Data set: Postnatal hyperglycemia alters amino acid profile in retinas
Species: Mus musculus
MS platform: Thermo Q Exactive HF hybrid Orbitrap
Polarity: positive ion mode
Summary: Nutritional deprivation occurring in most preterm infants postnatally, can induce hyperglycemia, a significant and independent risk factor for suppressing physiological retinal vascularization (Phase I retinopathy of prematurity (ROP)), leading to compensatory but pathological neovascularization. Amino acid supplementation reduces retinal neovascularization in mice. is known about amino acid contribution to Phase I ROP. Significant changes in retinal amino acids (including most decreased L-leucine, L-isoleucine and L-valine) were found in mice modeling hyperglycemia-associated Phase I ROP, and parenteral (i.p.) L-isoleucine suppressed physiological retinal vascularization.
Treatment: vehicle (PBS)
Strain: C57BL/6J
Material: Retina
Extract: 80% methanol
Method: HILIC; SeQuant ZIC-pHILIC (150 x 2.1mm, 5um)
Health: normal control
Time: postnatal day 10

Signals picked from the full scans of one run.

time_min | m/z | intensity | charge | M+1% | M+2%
5.87 | 84.0580 | 2.5e4 | - | - | -
5.87 | 220.1752 | 2.2e4 | - | - | -
5.87 | 353.4331 | 2.2e4 | - | - | -
5.87 | 75.0559 | 2.1e4 | - | - | -
5.89 | 268.4211 | 3.9e4 | - | - | -
5.89 | 226.1950 | 2.6e4 | - | - | -
5.89 | 164.9812 | 2.2e4 | - | - | -
5.91 | 303.2163 | 5.0e4 | - | - | -
5.91 | 222.8138 | 4.8e4 | - | - | -
5.91 | 97.0401 | 3.9e4 | - | - | -
5.91 | 269.3148 | 3.6e4 | - | - | -
5.91 | 181.9978 | 3.2e4 | - | - | -
5.91 | 279.2539 | 2.6e4 | - | - | -
5.91 | 904.7853 | 2.6e4 | - | - | -
5.91 | 213.0302 | 2.5e4 | - | - | -
5.91 | 156.1382 | 2.4e4 | - | - | -
5.91 | 243.2061 | 2.3e4 | - | - | -
5.91 | 461.6256 | 2.2e4 | - | - | -
5.93 | 185.1105 | 2.0e5 | 1 | 11 | -
5.93 | 175.0534 | 1.9e5 | 1 | 7 | -
5.93 | 179.0605 | 1.0e5 | - | - | -
5.93 | 277.1836 | 9.5e4 | - | - | -
5.93 | 137.0307 | 9.4e4 | - | - | -
5.93 | 199.9726 | 6.9e4 | - | - | -
5.93 | 100.0220 | 5.1e4 | - | - | -
5.93 | 283.9545 | 3.8e4 | - | - | -
5.93 | 83.0476 | 3.0e4 | - | - | -
5.93 | 158.0962 | 2.7e4 | - | - | -
5.93 | 217.9833 | 2.3e4 | - | - | -
5.93 | 142.9479 | 2.2e4 | - | - | -
5.93 | 461.6292 | 2.2e4 | - | - | -
5.93 | 144.9510 | 2.1e4 | - | - | -
5.95 | 268.3416 | 9.3e4 | - | - | -
5.95 | 81.0453 | 5.6e4 | - | - | -
5.95 | 160.0616 | 4.8e4 | - | - | -
5.95 | 207.1238 | 3.3e4 | - | - | -
5.95 | 141.1384 | 2.3e4 | - | - | -
5.97 | 177.9907 | 5.0e4 | - | - | -
5.97 | 122.0714 | 2.7e4 | - | - | -
5.97 | 93.0216 | 2.7e4 | - | - | -
5.97 | 213.0939 | 2.1e4 | - | - | -
6.00 | 134.0553 | 8.7e4 | - | - | -
6.00 | 257.1132 | 7.9e4 | - | - | -
6.00 | 258.1079 | 6.4e4 | - | - | -
6.00 | 128.0707 | 5.6e4 | - | - | -
6.00 | 138.0635 | 4.2e4 | - | - | -
6.00 | 260.1603 | 3.0e4 | - | - | -
6.00 | 203.9798 | 3.0e4 | - | - | -
6.00 | 139.0334 | 2.9e4 | - | - | -
6.00 | 138.0054 | 2.8e4 | - | - | -
6.00 | 102.0286 | 2.4e4 | - | - | -
6.02 | 220.0600 | 6.6e4 | - | - | -
6.02 | 83.0747 | 3.1e4 | - | - | -
6.02 | 162.0758 | 2.9e4 | - | - | -
6.02 | 222.1244 | 2.7e4 | - | - | -
6.02 | 172.1330 | 2.4e4 | - | - | -
6.02 | 135.0242 | 2.2e4 | - | - | -
6.04 | 220.1764 | 1.1e5 | 1 | 10 | -
6.04 | 184.0966 | 7.1e4 | - | - | -
6.04 | 203.1104 | 2.1e4 | - | - | -
6.06 | 303.9245 | 6.1e4 | - | - | -
6.06 | 221.1149 | 3.4e4 | - | - | -
6.08 | 234.9821 | 4.8e4 | - | - | -
6.08 | 246.1140 | 4.8e4 | - | - | -
6.08 | 274.1640 | 3.9e4 | - | - | -
6.08 | 324.0910 | 3.8e4 | - | - | -
6.08 | 311.1264 | 3.3e4 | - | - | -
6.08 | 140.0535 | 3.3e4 | - | - | -
6.08 | 314.0911 | 3.1e4 | - | - | -
6.10 | 202.1071 | 1.9e5 | - | - | -
6.10 | 136.0325 | 1.3e5 | - | - | -
6.10 | 222.1216 | 1.0e5 | - | - | -
6.10 | 264.0816 | 9.8e4 | - | - | -
6.10 | 238.1070 | 3.6e4 | - | - | -
6.10 | 177.0881 | 3.5e4 | - | - | -
6.10 | 247.1106 | 2.2e4 | - | - | -
6.13 | 304.0739 | 2.3e4 | - | - | -
6.15 | 242.1128 | 9.5e4 | 1 | 12 | -
6.17 | 258.0736 | 5.2e4 | - | - | -
6.17 | 280.1329 | 4.8e4 | - | - | -
6.17 | 355.1717 | 3.3e4 | - | - | -
6.19 | 137.0587 | 2.2e5 | - | - | -
6.19 | 160.0966 | 1.9e5 | 1 | 7 | -
6.19 | 276.1260 | 9.3e4 | - | - | -
6.19 | 271.0919 | 5.5e4 | - | - | -
6.19 | 182.0558 | 4.1e4 | - | - | -
6.19 | 304.9152 | 4.0e4 | - | - | -
6.19 | 182.0601 | 3.0e4 | - | - | -
6.19 | 453.1874 | 2.6e4 | - | - | -
6.19 | 293.0737 | 2.6e4 | - | - | -
6.19 | 169.9855 | 2.5e4 | - | - | -
6.19 | 203.9553 | 2.2e4 | - | - | -
6.19 | 137.9837 | 2.1e4 | - | - | -
6.21 | 126.0663 | 1.8e5 | - | - | -
6.21 | 215.1387 | 9.8e4 | 1 | 12 | -
6.21 | 154.0721 | 2.6e4 | - | - | -
6.24 | 136.0338 | 9.0e4 | - | - | -
6.26 | 158.1174 | 1.9e5 | - | - | -
6.26 | 225.9477 | 1.6e5 | 1 | 5 | 8
6.26 | 146.1173 | 2.3e4 | - | - | -
6.28 | 302.9168 | 1.1e5 | - | - | -
6.28 | 105.0427 | 1.0e5 | - | - | -
6.28 | 74.0607 | 9.2e4 | - | - | -
6.30 | 178.0530 | 5.8e4 | - | - | -
6.33 | 114.0882 | 8.5e4 | - | - | -
6.35 | 90.0555 | 2.2e5 | - | - | -
6.35 | 322.9096 | 2.1e4 | - | - | -
6.37 | 73.0767 | 5.4e4 | - | - | -
6.37 | 141.1134 | 4.9e4 | - | - | -
6.37 | 251.9883 | 3.2e4 | - | - | -
6.37 | 275.0745 | 2.9e4 | - | - | -
6.37 | 226.0681 | 2.6e4 | - | - | -
6.40 | 211.9962 | 9.2e4 | - | - | -
6.40 | 188.0540 | 3.9e4 | - | - | -
6.40 | 190.0141 | 3.5e4 | - | - | -
6.42 | 168.0323 | 5.8e4 | - | - | -
6.42 | 218.1981 | 2.9e4 | - | - | -
6.42 | 186.0758 | 2.7e4 | - | - | -
6.42 | 114.1324 | 2.5e4 | - | - | -
6.44 | 136.0482 | 2.4e5 | 1 | 4 | -
6.44 | 146.0810 | 2.0e5 | 1 | 5 | -
6.44 | 115.0634 | 1.7e5 | - | - | -
6.44 | 171.0762 | 1.0e5 | - | - | -
6.44 | 218.0795 | 4.6e4 | - | - | -
6.44 | 126.0220 | 4.1e4 | - | - | -
6.44 | 255.1446 | 3.5e4 | - | - | -
6.44 | 187.1438 | 3.3e4 | - | - | -
6.44 | 279.1305 | 2.7e4 | - | - | -
6.44 | 218.1023 | 2.2e4 | - | - | -
6.47 | 227.1246 | 5.1e4 | - | - | -
6.47 | 192.0863 | 3.1e4 | - | - | -
6.47 | 227.0286 | 2.8e4 | - | - | -
6.47 | 325.1535 | 2.8e4 | - | - | -
6.47 | 85.0290 | 2.4e4 | - | - | -
6.49 | 86.0606 | 1.6e5 | - | - | -
6.49 | 200.0914 | 3.4e4 | - | - | -
6.49 | 215.0482 | 2.6e4 | - | - | -
6.49 | 182.1020 | 2.4e4 | - | - | -
6.51 | 114.0885 | 1.9e5 | - | - | -
6.51 | 198.0428 | 2.7e4 | - | - | -
6.51 | 256.0269 | 2.4e4 | - | - | -
6.51 | 456.0657 | 2.2e4 | - | - | -
6.51 | 396.9157 | 2.1e4 | - | - | -
6.54 | 311.0220 | 5.5e4 | - | - | -
6.54 | 100.0398 | 3.9e4 | - | - | -
6.54 | 111.0921 | 2.8e4 | - | - | -
6.54 | 373.0227 | 2.6e4 | - | - | -
6.54 | 117.0660 | 2.6e4 | - | - | -
6.54 | 144.1019 | 2.2e4 | - | - | -
6.54 | 273.0534 | 2.2e4 | - | - | -
6.57 | 250.0504 | 1.6e5 | - | - | -
6.57 | 182.0300 | 8.6e4 | - | - | -
6.57 | 326.1454 | 7.3e4 | 1 | 12 | -
6.57 | 242.0064 | 2.2e4 | - | - | -
6.59 | 114.0880 | 1.7e5 | - | - | -
6.59 | 202.0140 | 3.2e4 | - | - | -
6.59 | 439.6993 | 3.2e4 | - | - | -
6.59 | 226.0818 | 3.2e4 | - | - | -
6.61 | 158.0810 | 1.4e5 | 1 | 6 | -
6.61 | 203.0345 | 2.6e4 | - | - | -
6.63 | 193.0945 | 2.1e5 | 1 | 9 | -
6.63 | 189.1231 | 3.4e4 | - | - | -
6.63 | 533.1101 | 3.4e4 | - | - | -
6.63 | 878.3927 | 3.2e4 | - | - | -
6.63 | 209.0683 | 2.2e4 | - | - | -
6.66 | 478.1463 | 2.4e5 | 1 | 15 | -
6.66 | 245.0763 | 2.2e5 | 1 | 8 | -
6.66 | 298.1140 | 1.6e5 | - | - | -
6.66 | 267.0582 | 1.4e5 | 1 | 11 | -
6.66 | 182.0301 | 1.2e5 | - | - | -
6.66 | 318.1906 | 8.1e4 | - | - | -
6.66 | 137.0684 | 7.7e4 | - | - | -
6.66 | 300.1201 | 5.9e4 | - | - | -
6.66 | 413.1234 | 3.9e4 | - | - | -
6.66 | 320.0960 | 3.1e4 | - | - | -
6.66 | 371.0320 | 2.6e4 | - | - | -
6.66 | 214.0640 | 2.6e4 | - | - | -
6.66 | 72.0450 | 2.3e4 | - | - | -
6.66 | 468.0657 | 2.3e4 | - | - | -
6.69 | 181.0526 | 1.3e5 | - | - | -
6.69 | 258.1696 | 2.4e4 | - | - | -
6.69 | 152.0375 | 2.1e4 | - | - | -
6.71 | 200.1836 | 2.3e4 | - | - | -
6.73 | 212.1500 | 8.3e4 | - | - | -
6.73 | 476.1011 | 5.4e4 | - | - | -
6.73 | 449.0093 | 2.9e4 | - | - | -
6.73 | 132.0525 | 2.7e4 | - | - | -
6.73 | 133.0688 | 2.6e4 | - | - | -
6.73 | 445.1646 | 2.6e4 | - | - | -
6.73 | 432.1374 | 2.4e4 | - | - | -
6.73 | 240.1224 | 2.4e4 | - | - | -
6.73 | 322.1021 | 2.4e4 | - | - | -
6.73 | 347.2423 | 2.3e4 | - | - | -
6.76 | 107.0495 | 2.3e5 | - | - | -
6.76 | 120.1043 | 1.5e5 | 1 | 13 | -
6.76 | 377.1736 | 1.2e5 | 1 | 18 | -
6.76 | 330.0591 | 1.0e5 | - | - | -
6.76 | 464.1467 | 1.0e5 | - | - | -
6.76 | 244.0631 | 5.5e4 | - | - | -
6.76 | 190.0495 | 3.8e4 | - | - | -
